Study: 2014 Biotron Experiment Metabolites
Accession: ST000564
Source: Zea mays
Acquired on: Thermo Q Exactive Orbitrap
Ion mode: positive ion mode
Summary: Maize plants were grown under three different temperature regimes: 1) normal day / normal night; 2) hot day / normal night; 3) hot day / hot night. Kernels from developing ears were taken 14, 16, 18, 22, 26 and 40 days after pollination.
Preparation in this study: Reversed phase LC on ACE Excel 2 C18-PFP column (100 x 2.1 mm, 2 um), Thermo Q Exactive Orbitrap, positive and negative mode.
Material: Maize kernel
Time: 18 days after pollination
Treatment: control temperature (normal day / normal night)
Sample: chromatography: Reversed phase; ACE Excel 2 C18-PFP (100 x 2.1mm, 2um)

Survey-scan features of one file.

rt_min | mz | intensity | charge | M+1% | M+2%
1.17 | 119.090 | 2.8e6 | 1 | 8 | -
1.23 | 177.040 | 8.0e6 | 1 | 6 | 1
1.23 | 199.021 | 2.6e6 | 1 | 6 | -
1.23 | 141.019 | 1.6e6 | 1 | 7 | -
1.24 | 137.516 | 2.6e6 | - | - | -
1.25 | 104.108 | 4.8e6 | - | - | -
1.40 | 497.148 | 1.4e6 | 1 | 18 | 5
1.42 | 102.971 | 2.7e6 | - | - | -
1.50 | 133.032 | 2.8e6 | 1 | 4 | 4
1.50 | 150.059 | 2.4e7 | 1 | 6 | 5
1.64 | 152.057 | 1.7e6 | 1 | 5 | -
1.66 | 308.091 | 1.5e7 | 1 | 10 | 4
1.76 | 102.971 | 3.6e6 | - | - | -
1.79 | 348.070 | 4.3e6 | - | - | -
1.83 | 102.971 | 3.6e6 | - | - | -
1.86 | 102.971 | 3.8e6 | - | - | -
1.93 | 130.050 | 2.7e6 | 1 | 5 | -
2.02 | 145.513 | 2.8e6 | 1 | 2 | 2
2.03 | 215.016 | 5.6e6 | - | - | -
2.03 | 129.018 | 2.7e6 | 1 | 5 | -
2.03 | 147.029 | 1.6e6 | - | - | -
2.06 | 102.971 | 3.5e6 | - | - | -
2.11 | 102.971 | 3.9e6 | - | - | -
2.18 | 102.971 | 4.1e6 | - | - | -
2.23 | 102.971 | 4.2e6 | - | - | -
2.26 | 90.527 | 3.5e6 | - | - | -
2.28 | 102.971 | 4.3e6 | - | - | -
2.32 | 132.102 | 1.8e7 | 1 | 6 | -
2.36 | 101.024 | 6.3e6 | - | - | -
2.40 | 275.007 | 2.2e6 | 1 | 8 | -
2.41 | 101.024 | 1.1e7 | 1 | 5 | -
2.41 | 117.518 | 2.5e6 | 1 | 1 | 2
2.41 | 147.013 | 1.6e6 | 1 | 2 | 2
2.41 | 108.513 | 1.5e6 | - | - | -
2.42 | 174.992 | 1.9e6 | 1 | 4 | -
2.42 | 202.986 | 1.9e6 | - | - | -
2.58 | 142.165 | 1.7e6 | 1 | 6 | -
2.62 | 132.102 | 2.7e7 | 1 | 0 | -
2.62 | 102.971 | 4.3e6 | - | - | -
2.62 | 86.097 | 1.7e6 | 1 | 5 | -
2.62 | 133.106 | 1.7e6 | 1 | 6 | -
2.68 | 102.971 | 4.3e6 | - | - | -
2.70 | 102.971 | 4.3e6 | - | - | -
2.78 | 102.971 | 4.5e6 | - | - | -
2.83 | 90.527 | 3.6e6 | - | - | -
2.85 | 102.971 | 4.6e6 | - | - | -
2.91 | 102.971 | 4.6e6 | - | - | -
2.96 | 102.971 | 4.7e6 | - | - | -
3.02 | 102.971 | 4.6e6 | - | - | -
3.02 | 90.527 | 3.3e6 | - | - | -
3.07 | 102.971 | 4.7e6 | - | - | -
3.17 | 90.527 | 3.5e6 | - | - | -
3.20 | 102.971 | 4.7e6 | - | - | -
3.27 | 90.527 | 3.5e6 | - | - | -
3.28 | 102.971 | 4.6e6 | - | - | -
3.37 | 102.971 | 4.8e6 | - | - | -
3.47 | 102.971 | 4.8e6 | - | - | -
3.50 | 102.971 | 4.7e6 | - | - | -
3.56 | 182.082 | 2.1e7 | 1 | 10 | -
3.56 | 165.055 | 2.2e6 | 1 | 9 | -
3.59 | 102.971 | 4.8e6 | - | - | -
3.70 | 102.971 | 4.8e6 | - | - | -
3.72 | 90.527 | 3.2e6 | - | - | -
3.77 | 102.971 | 4.7e6 | - | - | -
3.85 | 102.971 | 4.9e6 | - | - | -
3.95 | 102.971 | 4.9e6 | - | - | -
4.11 | 90.527 | 3.3e6 | - | - | -
4.22 | 102.971 | 5.2e6 | - | - | -
4.22 | 125.987 | 3.6e6 | - | - | -
4.26 | 102.971 | 5.2e6 | - | - | -
4.38 | 102.971 | 5.2e6 | - | - | -
4.57 | 102.971 | 5.4e6 | - | - | -
4.57 | 159.969 | 3.0e6 | - | - | -
4.65 | 102.971 | 5.4e6 | - | - | -
4.67 | 118.943 | 1.7e6 | 1 | 1 | -
4.72 | 102.971 | 5.4e6 | - | - | -
4.79 | 116.967 | 3.2e6 | - | - | -
4.83 | 143.997 | 3.3e6 | - | - | -
4.84 | 102.971 | 5.5e6 | - | - | -
5.06 | 102.971 | 5.6e6 | - | - | -
5.08 | 102.971 | 5.6e6 | - | - | -
5.11 | 102.971 | 5.5e6 | - | - | -
5.19 | 84.960 | 2.0e6 | - | - | -
5.32 | 102.971 | 5.6e6 | - | - | -
5.34 | 120.981 | 4.2e6 | - | - | -
5.34 | 148.976 | 3.0e6 | - | - | -
5.34 | 136.953 | 2.7e6 | - | - | -
5.34 | 102.971 | 5.7e6 | - | - | -
5.45 | 102.971 | 5.6e6 | - | - | -
5.54 | 90.527 | 3.0e6 | - | - | -
5.62 | 90.526 | 3.9e6 | - | - | -
5.67 | 79.019 | 3.6e6 | - | - | -
5.72 | 90.527 | 6.0e6 | - | - | -
5.72 | 99.532 | 3.1e6 | - | - | -
5.74 | 90.527 | 8.0e6 | - | - | -
5.74 | 99.532 | 3.8e6 | - | - | -
5.74 | 88.024 | 3.6e6 | - | - | -
5.78 | 79.019 | 4.5e6 | 1 | 1 | -
5.78 | 141.959 | 3.1e6 | - | - | -
5.82 | 79.019 | 4.2e6 | - | - | -
5.84 | 90.527 | 9.8e6 | - | - | -
5.87 | 79.019 | 3.8e6 | - | - | -
5.88 | 99.532 | 4.9e6 | 1 | 0 | -
5.92 | 90.527 | 1.2e7 | - | - | -
5.92 | 99.532 | 5.3e6 | - | - | -
5.92 | 102.035 | 4.1e6 | - | - | -
5.92 | 268.104 | 1.5e6 | 1 | 10 | -
5.95 | 90.526 | 1.3e7 | - | - | -
5.97 | 99.532 | 5.1e6 | - | - | -
5.99 | 102.035 | 6.0e6 | - | - | -
5.99 | 81.521 | 1.5e6 | - | - | -
6.00 | 99.532 | 5.8e6 | - | - | -
6.03 | 102.035 | 7.1e6 | 1 | 1 | -
6.03 | 81.521 | 1.6e6 | - | - | -
6.05 | 150.014 | 1.5e6 | 1 | 3 | -
6.06 | 99.532 | 5.2e6 | - | - | -
6.06 | 139.982 | 3.3e6 | - | - | -
6.07 | 102.034 | 8.9e6 | - | - | -
6.10 | 182.985 | 2.9e6 | - | - | -
6.10 | 158.962 | 2.8e6 | - | - | -
6.10 | 102.035 | 9.7e6 | - | - | -
6.10 | 81.521 | 2.1e6 | - | - | -
6.13 | 99.532 | 7.0e6 | 1 | 1 | -
6.16 | 81.521 | 2.2e6 | - | - | -
6.18 | 102.034 | 1.2e7 | - | - | -
6.20 | 81.521 | 2.4e6 | - | - | -
6.21 | 99.532 | 4.9e6 | - | - | -
6.22 | 102.035 | 1.3e7 | - | - | -
6.25 | 90.527 | 1.6e7 | - | - | -
6.28 | 81.521 | 2.7e6 | - | - | -
6.29 | 90.527 | 1.6e7 | - | - | -
6.35 | 102.035 | 1.7e7 | - | - | -
6.35 | 99.532 | 5.3e6 | - | - | -
6.36 | 166.086 | 1.5e7 | 1 | 9 | -
6.36 | 81.521 | 3.1e6 | - | - | -
6.36 | 120.081 | 2.2e6 | 1 | 7 | -
6.37 | 90.527 | 1.6e7 | - | - | -
6.37 | 284.099 | 1.8e6 | 1 | 10 | -
6.39 | 81.521 | 2.9e6 | - | - | -
6.40 | 90.527 | 1.6e7 | - | - | -
6.42 | 102.035 | 2.0e7 | - | - | -
6.45 | 81.521 | 3.6e6 | - | - | -
6.50 | 90.527 | 1.6e7 | - | - | -
6.50 | 81.521 | 3.8e6 | - | - | -
6.53 | 102.035 | 2.3e7 | - | - | -
6.57 | 81.521 | 4.0e6 | - | - | -
6.62 | 90.526 | 1.5e7 | 1 | 0 | -
6.66 | 81.521 | 4.5e6 | - | - | -
6.68 | 90.527 | 1.6e7 | - | - | -
6.70 | 110.021 | 7.7e6 | - | - | -
6.74 | 102.035 | 3.0e7 | - | - | -
6.76 | 158.081 | 2.2e6 | 1 | 7 | -
6.77 | 102.035 | 3.1e7 | - | - | -
6.77 | 81.521 | 4.8e6 | - | - | -
6.79 | 98.513 | 4.4e6 | - | - | -
6.80 | 102.035 | 3.2e7 | - | - | -
6.81 | 81.521 | 5.1e6 | - | - | -
6.84 | 90.527 | 1.5e7 | 1 | 0 | -
6.85 | 81.521 | 5.2e6 | - | - | -
6.89 | 99.532 | 3.7e6 | - | - | -
6.91 | 81.521 | 5.8e6 | - | - | -
6.93 | 90.527 | 1.5e7 | - | - | -
6.94 | 102.035 | 3.8e7 | - | - | -
6.99 | 81.521 | 6.0e6 | - | - | -
6.99 | 162.998 | 1.5e6 | - | - | -
6.99 | 90.527 | 1.5e7 | - | - | -
7.04 | 102.035 | 4.0e7 | - | - | -
7.04 | 90.527 | 1.5e7 | - | - | -
7.08 | 102.034 | 4.2e7 | - | - | -
7.14 | 110.021 | 1.1e7 | - | - | -
7.16 | 157.084 | 5.7e6 | 1 | 6 | 1
7.16 | 135.102 | 3.2e6 | 1 | 6 | -
7.17 | 202.565 | 1.5e6 | 2 | 17 | -
7.20 | 90.527 | 1.4e7 | - | - | -
7.20 | 81.521 | 6.5e6 | - | - | -
7.23 | 102.035 | 4.5e7 | - | - | -
7.23 | 90.527 | 1.4e7 | 1 | 0 | -
7.23 | 81.521 | 6.4e6 | - | - | -
7.26 | 90.527 | 1.4e7 | - | - | -
7.26 | 145.035 | 2.7e6 | - | - | -
7.32 | 102.035 | 5.0e7 | - | - | -
7.32 | 81.521 | 6.9e6 | - | - | -
7.37 | 81.521 | 7.0e6 | - | - | -
7.40 | 90.527 | 1.4e7 | 1 | 0 | -
7.41 | 81.521 | 6.8e6 | - | - | -
7.43 | 102.035 | 5.0e7 | - | - | -
7.44 | 90.527 | 1.4e7 | - | - | -
7.44 | 298.097 | 2.8e6 | 1 | 11 | 4
7.49 | 90.527 | 1.4e7 | - | - | -
7.50 | 102.035 | 5.2e7 | - | - | -
7.50 | 81.521 | 7.1e6 | - | - | -
7.50 | 147.031 | 1.9e6 | - | - | -
7.53 | 81.521 | 7.1e6 | - | - | -
7.57 | 245.560 | 2.2e6 | 2 | 22 | -
7.58 | 90.527 | 1.2e7 | - | - | -
7.59 | 370.113 | 8.5e6 | 1 | 17 | 3
7.59 | 392.095 | 3.8e6 | 1 | 16 | 2
7.60 | 225.047 | 4.5e6 | 2 | 19 | -
7.60 | 140.069 | 3.0e6 | - | - | -
7.66 | 90.527 | 1.3e7 | - | - | -
7.66 | 81.521 | 7.0e6 | - | - | -
7.67 | 81.521 | 7.4e6 | - | - | -
7.68 | 102.035 | 5.4e7 | - | - | -
7.71 | 171.099 | 2.0e6 | - | - | -
7.73 | 208.116 | 1.4e7 | 1 | 7 | 1
7.73 | 205.097 | 8.3e6 | 1 | 10 | -
7.73 | 191.090 | 3.3e6 | 1 | 9 | -
7.73 | 188.071 | 2.1e6 | 1 | 10 | -
7.74 | 102.035 | 5.4e7 | - | - | -
7.76 | 90.527 | 1.2e7 | - | - | -
7.77 | 199.988 | 1.5e6 | - | - | -
7.80 | 102.035 | 5.7e7 | - | - | -
7.80 | 81.521 | 7.9e6 | - | - | -
7.81 | 90.527 | 1.2e7 | - | - | -
7.85 | 360.106 | 1.5e6 | 1 | 19 | 2
7.86 | 338.124 | 6.6e6 | 1 | 18 | 2
7.86 | 522.158 | 3.2e6 | 1 | 23 | 5
7.86 | 269.566 | 1.9e6 | 2 | 23 | -
7.87 | 290.078 | 3.9e6 | 2 | 27 | -
7.89 | 81.521 | 6.9e6 | - | - | -
7.92 | 81.521 | 7.3e6 | - | - | -
7.96 | 81.521 | 7.6e6 | - | - | -
7.98 | 102.035 | 6.0e7 | - | - | -
8.00 | 198.107 | 1.4e6 | 1 | 8 | -
8.00 | 81.521 | 7.7e6 | - | - | -
8.02 | 164.534 | 1.4e6 | 2 | 15 | -
8.03 | 90.527 | 1.1e7 | - | - | -
8.05 | 81.521 | 7.6e6 | - | - | -
8.09 | 102.035 | 6.0e7 | - | - | -
8.10 | 90.527 | 1.2e7 | - | - | -
8.11 | 81.521 | 8.1e6 | - | - | -
8.15 | 275.073 | 6.4e6 | 2 | 25 | -
8.15 | 470.166 | 1.9e6 | 1 | 21 | 4
8.15 | 492.147 | 3.3e6 | 1 | 23 | 5
8.15 | 487.193 | 1.7e6 | 1 | 23 | 5
8.19 | 81.521 | 6.9e6 | - | - | -
8.20 | 338.124 | 4.0e6 | 1 | 17 | 2
8.20 | 229.566 | 1.9e6 | 2 | 22 | -
8.22 | 81.521 | 7.5e6 | - | - | -
8.24 | 90.527 | 1.1e7 | - | - | -
8.27 | 90.527 | 1.1e7 | 1 | 0 | -
8.28 | 81.521 | 7.8e6 | - | - | -
8.30 | 90.527 | 1.0e7 | - | - | -
8.31 | 275.073 | 2.4e6 | 2 | 24 | -
8.36 | 81.521 | 8.1e6 | - | - | -
8.41 | 81.521 | 8.3e6 | - | - | -
8.43 | 90.527 | 1.1e7 | - | - | -
8.47 | 81.521 | 8.5e6 | - | - | -
8.48 | 111.021 | 3.0e6 | - | - | -
8.50 | 81.521 | 8.4e6 | - | - | -
8.51 | 90.527 | 1.0e7 | 1 | 0 | -
8.51 | 194.115 | 1.8e6 | - | - | -
8.55 | 192.066 | 3.9e6 | 1 | 10 | -
8.55 | 156.537 | 2.0e6 | 2 | 15 | -
8.59 | 90.527 | 1.0e7 | - | - | -
8.62 | 81.521 | 8.4e6 | - | - | -
8.66 | 102.035 | 6.7e7 | - | - | -
8.66 | 90.527 | 1.0e7 | - | - | -
8.66 | 81.521 | 8.7e6 | - | - | -
8.71 | 90.527 | 9.9e6 | - | - | -
8.71 | 81.521 | 8.6e6 | - | - | -
8.75 | 81.521 | 8.2e6 | - | - | -
8.76 | 90.527 | 1.0e7 | - | - | -
8.79 | 81.521 | 8.8e6 | - | - | -
8.80 | 110.021 | 1.5e7 | - | - | -
8.84 | 81.521 | 8.8e6 | - | - | -
8.86 | 102.035 | 7.0e7 | - | - | -
8.86 | 81.521 | 9.0e6 | - | - | -
8.91 | 90.527 | 9.6e6 | - | - | -
8.91 | 185.115 | 4.5e6 | 1 | 8 | -
8.91 | 163.133 | 2.3e6 | 1 | 8 | -
8.92 | 81.521 | 8.3e6 | - | - | -
8.95 | 81.521 | 8.5e6 | - | - | -
9.00 | 81.521 | 8.5e6 | - | - | -
9.01 | 90.527 | 9.1e6 | - | - | -
9.04 | 81.521 | 8.4e6 | - | - | -
9.05 | 104.031 | 1.7e6 | - | - | -
9.06 | 90.527 | 9.1e6 | - | - | -
9.06 | 81.521 | 8.4e6 | - | - | -
9.07 | 167.013 | 6.9e6 | - | - | -
9.10 | 81.521 | 8.3e6 | - | - | -
9.11 | 90.527 | 9.2e6 | - | - | -
9.14 | 102.536 | 6.2e6 | - | - | -
9.15 | 102.035 | 7.0e7 | - | - | -
9.19 | 90.527 | 9.0e6 | - | - | -
9.28 | 81.521 | 8.7e6 | - | - | -
9.29 | 90.527 | 9.0e6 | - | - | -
9.30 | 111.040 | 9.9e6 | - | - | -
9.30 | 81.521 | 8.3e6 | - | - | -
9.37 | 102.035 | 7.0e7 | - | - | -
9.37 | 90.527 | 8.7e6 | - | - | -
9.41 | 90.527 | 8.6e6 | 1 | 0 | -
9.47 | 102.035 | 6.9e7 | - | - | -
9.47 | 110.021 | 1.4e7 | - | - | -
9.51 | 81.521 | 8.6e6 | - | - | -
9.51 | 90.527 | 8.5e6 | 1 | 0 | -
9.53 | 81.521 | 8.3e6 | - | - | -
9.57 | 102.035 | 6.5e7 | - | - | -
9.60 | 212.586 | 2.5e6 | 2 | 17 | -
9.60 | 233.099 | 2.4e6 | 2 | 22 | -
9.61 | 195.138 | 2.0e6 | 1 | 12 | -
9.69 | 81.521 | 8.3e6 | - | - | -
9.69 | 90.527 | 8.0e6 | - | - | -
9.71 | 102.035 | 6.7e7 | - | - | -
9.74 | 102.035 | 6.7e7 | - | - | -
9.78 | 90.527 | 7.8e6 | - | - | -
9.80 | 81.521 | 8.3e6 | - | - | -
9.81 | 102.035 | 6.8e7 | - | - | -
9.82 | 81.521 | 8.2e6 | - | - | -
9.86 | 102.035 | 6.7e7 | - | - | -
9.90 | 102.035 | 6.5e7 | - | - | -
9.92 | 81.521 | 8.3e6 | - | - | -
9.94 | 102.035 | 6.7e7 | - | - | -
9.94 | 90.527 | 7.4e6 | - | - | -
9.96 | 81.521 | 7.9e6 | - | - | -
10.02 | 81.521 | 8.2e6 | - | - | -
10.02 | 90.527 | 7.3e6 | - | - | -
10.03 | 94.046 | 2.5e6 | - | - | -
10.07 | 90.527 | 7.2e6 | 1 | 0 | -
10.09 | 90.527 | 6.9e6 | - | - | -
10.11 | 90.527 | 7.0e6 | - | - | -
10.12 | 81.521 | 8.2e6 | - | - | -
10.15 | 81.521 | 7.8e6 | - | - | -
10.19 | 102.035 | 6.4e7 | - | - | -
10.20 | 81.521 | 7.9e6 | - | - | -
10.22 | 102.035 | 6.6e7 | - | - | -
10.24 | 81.521 | 8.3e6 | - | - | -
10.27 | 326.232 | 5.8e6 | 1 | 17 | 2
10.27 | 269.128 | 2.3e6 | 2 | 29 | -
10.28 | 480.257 | 1.4e6 | 1 | 27 | 5
10.30 | 90.527 | 6.7e6 | 1 | 0 | -
10.32 | 213.146 | 1.6e6 | 1 | 10 | -
10.35 | 102.035 | 6.4e7 | - | - | -
10.35 | 81.521 | 7.8e6 | - | - | -
10.35 | 90.527 | 6.7e6 | - | - | -
10.38 | 102.035 | 6.4e7 | - | - | -
10.41 | 81.521 | 7.9e6 | - | - | -
10.44 | 102.035 | 6.2e7 | - | - | -
10.49 | 102.035 | 6.2e7 | - | - | -
10.53 | 81.521 | 7.7e6 | - | - | -
10.53 | 102.536 | 5.7e6 | - | - | -
10.56 | 81.521 | 7.7e6 | - | - | -
10.65 | 81.521 | 7.3e6 | - | - | -
10.66 | 102.035 | 6.2e7 | - | - | -
10.66 | 122.548 | 1.9e7 | - | - | -
10.70 | 102.035 | 6.1e7 | - | - | -
10.72 | 81.521 | 7.4e6 | - | - | -
10.77 | 102.035 | 5.9e7 | - | - | -
10.78 | 101.072 | 4.2e6 | - | - | -
10.81 | 90.527 | 5.7e6 | - | - | -
10.81 | 81.521 | 6.9e6 | - | - | -
10.85 | 81.521 | 6.8e6 | - | - | -
10.86 | 90.527 | 5.7e6 | - | - | -
10.87 | 102.035 | 6.0e7 | - | - | -
10.87 | 81.521 | 6.7e6 | - | - | -
10.87 | 333.105 | 5.5e6 | 1 | 14 | 3
10.89 | 101.072 | 4.4e6 | 1 | 2 | -
10.91 | 90.527 | 5.7e6 | - | - | -
10.91 | 81.521 | 6.7e6 | - | - | -
10.96 | 102.035 | 5.7e7 | - | - | -
11.00 | 81.521 | 6.7e6 | - | - | -
11.04 | 101.072 | 4.5e6 | 1 | 2 | -
11.04 | 123.049 | 2.3e6 | - | - | -
11.04 | 102.035 | 5.6e7 | - | - | -
11.11 | 81.521 | 6.4e6 | - | - | -
11.12 | 102.035 | 5.4e7 | - | - | -
11.16 | 90.527 | 5.1e6 | - | - | -
11.20 | 90.527 | 4.8e6 | - | - | -
11.25 | 102.035 | 5.2e7 | - | - | -
11.26 | 81.521 | 6.1e6 | - | - | -
11.32 | 102.035 | 5.1e7 | - | - | -
11.32 | 81.521 | 6.3e6 | - | - | -
11.35 | 102.035 | 5.0e7 | - | - | -
11.35 | 81.521 | 6.2e6 | - | - | -
11.38 | 102.035 | 5.0e7 | - | - | -
11.38 | 101.072 | 5.2e6 | - | - | -
11.39 | 81.521 | 5.8e6 | - | - | -
11.47 | 102.035 | 4.7e7 | - | - | -
11.53 | 102.035 | 4.7e7 | - | - | -
11.55 | 101.072 | 5.3e6 | - | - | -
11.57 | 102.035 | 4.7e7 | - | - | -
11.60 | 81.521 | 5.3e6 | - | - | -
11.62 | 101.072 | 5.5e6 | 1 | 2 | -
11.64 | 102.035 | 4.5e7 | - | - | -
11.64 | 81.521 | 5.2e6 | - | - | -
11.66 | 101.072 | 5.6e6 | - | - | -
11.73 | 101.072 | 6.0e6 | 1 | 2 | -
11.74 | 102.035 | 4.3e7 | - | - | -
11.74 | 90.527 | 3.9e6 | - | - | -
11.75 | 101.072 | 5.4e6 | 1 | 2 | -
11.77 | 102.035 | 4.0e7 | - | - | -
11.81 | 81.521 | 4.8e6 | - | - | -
11.82 | 102.035 | 4.0e7 | - | - | -
11.82 | 101.072 | 5.2e6 | - | - | -
11.85 | 81.521 | 4.5e6 | - | - | -
11.87 | 102.035 | 3.8e7 | - | - | -
11.87 | 81.521 | 4.3e6 | - | - | -
11.89 | 101.072 | 5.4e6 | - | - | -
11.94 | 101.072 | 5.5e6 | - | - | -
11.96 | 90.527 | 3.2e6 | - | - | -
